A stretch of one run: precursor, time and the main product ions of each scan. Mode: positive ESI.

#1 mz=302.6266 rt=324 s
Peak m/z	height
123.0281	0.21
128.1066	0.32
135.0429	0.12
145.0404	0.29
152.0622	0.26
155.0462	0.12
165.0668	0.11
166.0715	0.13
167.0851	0.42
168.0839	0.10
197.0692	0.17
237.0590	0.14
245.0539	0.37
263.0573	0.16
265.0572	1.00
266.0617	0.31
283.0688	0.29
284.0657	0.16

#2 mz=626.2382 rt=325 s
Peak m/z	height
110.0950	1.00
147.0667	0.42
185.0670	0.39
226.7935	0.43
243.0697	0.36
265.0586	0.58
269.1003	0.62
303.0059	0.36
309.0804	0.65
322.0213	0.39
322.1777	0.68
323.1823	0.81
338.1149	0.36
352.1667	0.48
392.1648	0.49
444.4808	0.39
565.2999	0.39
623.3041	0.50

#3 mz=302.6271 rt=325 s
Peak m/z	height
91.0554	0.04
99.0379	0.04
128.1070	0.08
145.0419	0.11
152.0625	0.10
153.0640	0.04
155.0450	0.05
165.0690	0.14
166.0730	0.04
167.0843	0.16
197.0701	0.13
212.2352	0.07
217.0555	0.06
245.0497	0.23
246.0576	0.03
265.0585	1.00
266.0601	0.13
283.0687	0.14

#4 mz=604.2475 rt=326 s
Peak m/z	height
95.0770	0.05
107.9033	0.05
110.0964	0.23
128.1079	0.07
130.1379	0.05
167.0845	0.51
234.7390	0.06
265.0568	0.94
266.0614	0.11
291.0894	0.05
309.0806	0.43
310.0879	0.11
311.0780	0.09
322.1777	1.00
323.1789	0.20
340.1912	0.15
392.1597	0.15
393.1563	0.05

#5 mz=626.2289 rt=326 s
Peak m/z	height
110.0935	0.25
126.0919	0.21
167.0834	0.22
197.0724	0.37
253.9025	0.25
265.0688	0.22
271.1074	0.22
309.0877	0.36
322.1830	1.00
323.1812	0.32
324.1935	0.21
352.1709	0.36
392.1540	0.27
414.1579	0.21
437.1846	0.20
460.2234	0.27
478.8409	0.22
489.1554	0.24

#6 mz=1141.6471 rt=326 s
Peak m/z	height
208.9528	0.13
235.0685	0.12
304.7615	0.15
321.2111	0.16
322.1800	0.34
323.1859	0.17
326.3180	0.14
352.0868	0.12
437.1828	0.13
450.4214	0.22
473.4121	0.13
480.5671	0.14
537.3937	1.00
538.3943	0.38
539.3799	0.16
626.2211	0.44
627.2242	0.15
628.2317	0.22

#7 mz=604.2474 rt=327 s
Peak m/z	height
47.9289	0.35
110.0975	0.41
111.0961	0.30
146.1125	0.34
154.8227	0.34
165.0662	0.29
167.0859	1.00
245.7706	0.36
265.0559	0.88
281.0415	0.29
300.1407	0.30
309.0841	0.61
322.1743	0.92
323.1815	0.46
337.0985	0.33
392.1463	0.59
402.9822	0.33
448.9782	0.33

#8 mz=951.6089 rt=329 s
Peak m/z	height
132.9916	0.04
287.1302	0.04
359.3847	0.04
360.3513	0.05
365.9267	0.05
435.8335	0.06
436.8147	0.05
437.0310	0.05
437.1933	1.00
437.8094	0.04
438.1906	0.25
439.2003	0.04
536.0925	0.05
537.3948	0.12
538.3872	0.06
539.3926	0.06
609.7048	0.05
820.0238	0.06

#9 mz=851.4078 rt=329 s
Peak m/z	height
171.1042	0.10
299.1555	0.11
324.8817	0.11
335.1646	0.12
335.2593	0.10
338.0970	0.13
341.8254	0.14
355.1599	0.11
433.5222	0.17
437.1897	1.00
438.1916	0.14
537.3950	0.23
538.4222	0.15
543.0319	0.10
654.9725	0.12
674.2444	0.14
782.4930	0.11
808.0024	0.14

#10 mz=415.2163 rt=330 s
Peak m/z	height
91.0566	0.28
105.0732	0.24
114.0653	0.26
115.0581	0.25
119.0828	0.29
120.0819	0.28
133.0651	1.00
134.0657	0.25
180.8701	0.28
216.9926	0.28
251.8328	0.28
258.9479	0.26
266.8901	0.33
288.1632	0.28
292.1093	0.34
295.2029	0.27
322.8651	0.25
370.3183	0.26

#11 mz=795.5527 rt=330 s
Peak m/z	height
128.9532	0.43
178.9027	0.80
278.7506	0.51
323.1512	0.43
342.8344	0.52
389.1862	0.57
397.0194	0.54
437.1933	1.00
537.3786	0.57
537.3959	0.48
539.3694	0.60
539.4002	0.77
540.3776	0.43
554.1642	0.58
585.9382	0.60
632.3863	0.46
644.6528	0.55
696.3040	0.54

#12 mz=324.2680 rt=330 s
Peak m/z	height
110.9703	0.64
115.9672	0.55
117.8632	0.53
174.9817	0.84
181.0843	0.59
186.9348	0.54
196.1064	0.38
197.1182	1.00
198.1604	0.61
210.1262	0.80
211.1308	0.47
219.1912	0.42
234.0719	0.59
239.0401	0.58
249.0673	0.41
252.0034	0.53
266.1882	0.36
294.2086	0.72

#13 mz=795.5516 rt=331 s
Peak m/z	height
240.9550	0.19
284.9422	0.20
295.1926	0.20
342.7829	0.25
357.1545	0.25
446.1530	0.19
480.3800	0.19
536.0602	0.19
536.4474	0.19
540.4053	0.19
543.9182	0.21
568.1672	0.20
599.3646	0.25
613.7070	0.21
620.2178	0.23
670.6471	0.21
699.0535	0.19
795.5463	1.00

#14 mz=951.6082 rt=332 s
Peak m/z	height
133.9805	0.24
230.9369	0.24
295.1892	0.23
301.2073	0.22
337.6543	0.24
368.1689	0.23
387.1668	0.21
435.1978	0.41
437.1968	0.49
438.1987	0.23
490.2674	0.27
519.0457	0.26
537.3936	1.00
538.3966	0.34
539.3911	0.37
592.3102	0.27
651.9351	0.24
673.2267	0.30

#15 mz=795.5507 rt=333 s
Peak m/z	height
108.0420	0.08
211.0847	0.09
316.9948	0.08
389.1118	0.09
418.0439	0.09
440.8634	0.09
452.8330	0.08
518.3931	0.09
537.4291	0.09
539.4113	0.07
542.1096	0.07
562.5878	0.08
562.8852	0.09
578.0974	0.10
662.9227	0.12
666.7306	0.08
668.2888	0.10
795.5460	1.00

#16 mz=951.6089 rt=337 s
Peak m/z	height
113.0218	0.11
118.8787	0.09
250.7252	0.14
276.1844	0.10
388.9073	0.10
435.1658	0.12
436.1791	0.12
437.1880	0.90
438.1991	0.39
438.2314	0.10
438.3391	0.10
439.3306	0.11
537.3918	1.00
538.3960	0.20
539.3979	0.12
540.3978	0.11
680.7300	0.12
779.8501	0.09

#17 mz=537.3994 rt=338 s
Peak m/z	height
110.0954	0.91
134.0701	0.96
138.8384	0.75
152.9952	0.62
160.9443	0.81
200.8870	0.70
216.9687	0.72
222.1059	0.72
254.1052	0.92
265.0232	0.62
311.9223	0.91
348.3988	0.87
387.1738	0.66
395.0302	0.72
432.9993	0.96
443.2309	1.00
519.9700	1.00
535.3482	0.98

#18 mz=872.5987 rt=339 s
Peak m/z	height
206.0883	0.33
226.9522	0.25
339.9139	0.25
344.2208	0.28
365.8765	0.27
399.1630	0.24
445.1899	0.27
469.7551	0.24
535.1978	0.22
537.4014	1.00
538.3991	0.34
539.3682	0.22
560.9164	0.29
565.7443	0.27
593.5013	0.25
603.8008	0.33
637.6816	0.23
701.4380	0.29

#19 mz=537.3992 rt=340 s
Peak m/z	height
100.9503	0.70
132.9846	0.70
142.0961	0.78
202.9630	0.83
259.1590	0.90
261.1686	0.75
295.3358	0.82
314.8559	0.87
343.7928	0.85
344.9156	0.85
372.8461	0.73
386.1799	0.73
391.0889	0.72
395.4776	0.92
400.0345	0.80
436.3358	0.80
483.3721	1.00
526.3665	0.82

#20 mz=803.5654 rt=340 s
Peak m/z	height
217.8963	0.04
222.9135	0.03
233.0824	0.03
242.9514	0.03
289.1535	0.06
289.1840	0.04
291.1946	0.03
318.8325	0.04
369.2100	0.04
468.3716	0.03
476.7045	0.03
500.7936	0.04
529.7510	0.04
536.9584	0.04
537.3917	1.00
538.3951	0.44
539.3983	0.13
540.3890	0.09

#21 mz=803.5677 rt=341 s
Peak m/z	height
98.9803	0.04
110.0956	0.05
234.0870	0.04
289.1546	0.04
290.9144	0.03
364.2267	0.04
369.2106	0.05
429.8788	0.04
442.3940	0.04
455.6918	0.04
534.6601	0.05
536.7561	0.04
536.8668	0.04
537.3907	1.00
538.3159	0.04
538.3932	0.32
539.3930	0.13
540.3903	0.05

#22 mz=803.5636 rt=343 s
Peak m/z	height
173.0781	0.10
216.9222	0.10
235.0137	0.10
266.0355	0.10
289.0152	0.12
302.0922	0.11
305.1441	0.11
374.1197	0.10
386.1882	0.14
421.1625	0.13
425.8072	0.10
436.7189	0.12
528.8084	0.11
537.3898	1.00
538.3990	0.57
566.0720	0.11
589.8519	0.10
672.7154	0.10

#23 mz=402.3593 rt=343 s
Peak m/z	height
101.9508	0.21
109.1017	0.16
122.0770	0.16
133.0628	0.17
136.9409	0.19
158.9886	0.17
173.0231	0.16
179.0384	0.15
181.0414	0.20
195.0959	0.18
264.8357	0.15
281.8997	0.13
283.2612	1.00
284.2717	0.46
314.8720	0.14
326.9189	0.15
378.1337	0.14
402.3553	0.23

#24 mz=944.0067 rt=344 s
Peak m/z	height
105.0058	0.11
108.0812	0.14
201.9239	0.10
233.0983	0.11
291.1880	0.12
318.1649	0.10
322.1835	0.15
427.2365	0.17
427.2512	0.13
428.2561	0.10
431.0141	0.10
459.9118	0.10
537.3893	1.00
537.7862	0.11
538.3992	0.30
540.4095	0.10
675.6917	0.10
679.2247	0.12

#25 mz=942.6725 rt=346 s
Peak m/z	height
128.9576	0.31
133.9821	0.35
236.1622	0.28
267.1988	0.26
308.1762	0.29
322.1571	0.25
322.1859	0.26
385.1990	0.31
427.2554	0.60
428.2490	0.26
471.7767	0.31
529.2842	0.26
537.3953	1.00
538.4186	0.39
539.3948	0.35
680.8078	0.27
721.6664	0.26
819.4077	0.29

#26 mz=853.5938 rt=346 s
Peak m/z	height
163.0446	0.34
216.9807	0.24
226.9554	0.26
236.8877	0.29
331.1210	0.31
336.8499	0.27
340.1933	0.31
438.0757	0.36
460.1552	0.41
463.7700	0.26
509.3014	0.31
512.6036	0.38
523.7308	0.33
537.3948	0.59
618.7262	0.32
807.9738	0.27
846.7228	0.24
853.5892	1.00

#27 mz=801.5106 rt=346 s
Peak m/z	height
211.0902	0.54
220.9330	0.33
228.1353	0.34
237.0746	0.49
289.1469	0.47
290.1327	0.38
336.1233	0.42
494.5909	0.39
537.3876	1.00
537.8428	0.39
538.3911	0.38
538.5326	0.38
540.3864	0.36
541.7289	0.38
577.1447	0.51
597.7230	0.34
725.8375	0.36
797.5464	0.40

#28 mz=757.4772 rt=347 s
Peak m/z	height
127.0368	0.21
130.9724	0.16
146.0258	0.15
158.9709	0.22
171.9616	0.14
199.0913	0.15
247.0888	0.17
262.0959	0.13
305.3558	0.16
331.1788	0.18
407.1880	0.15
485.1460	0.14
537.3839	0.13
537.4290	0.15
590.3540	0.17
676.1364	0.14
685.3278	0.17
757.4667	1.00

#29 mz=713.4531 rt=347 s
Peak m/z	height
153.8705	0.09
170.0901	0.09
171.0597	0.08
199.0885	0.13
271.1597	0.11
294.9358	0.12
315.1613	0.11
341.9464	0.10
359.1918	0.11
407.2046	0.08
498.0759	0.09
502.8312	0.13
536.2208	0.11
537.3680	0.10
572.9681	0.09
606.7931	0.10
707.3441	0.10
713.4440	1.00

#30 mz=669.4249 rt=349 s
Peak m/z	height
132.8376	0.06
170.0926	0.06
214.1168	0.06
216.0843	0.05
227.1141	0.06
243.1158	0.08
259.1140	0.06
281.0610	0.06
282.8959	0.06
290.2340	0.07
357.9027	0.06
407.1839	0.10
424.1201	0.06
537.3840	0.08
557.2974	0.06
560.1295	0.06
658.4141	0.05
669.4158	1.00

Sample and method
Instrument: maXis
Run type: standard
Extract: methanol
Dose: 10 µM
Dataset: NIH Pharmacologically Active Library
Repository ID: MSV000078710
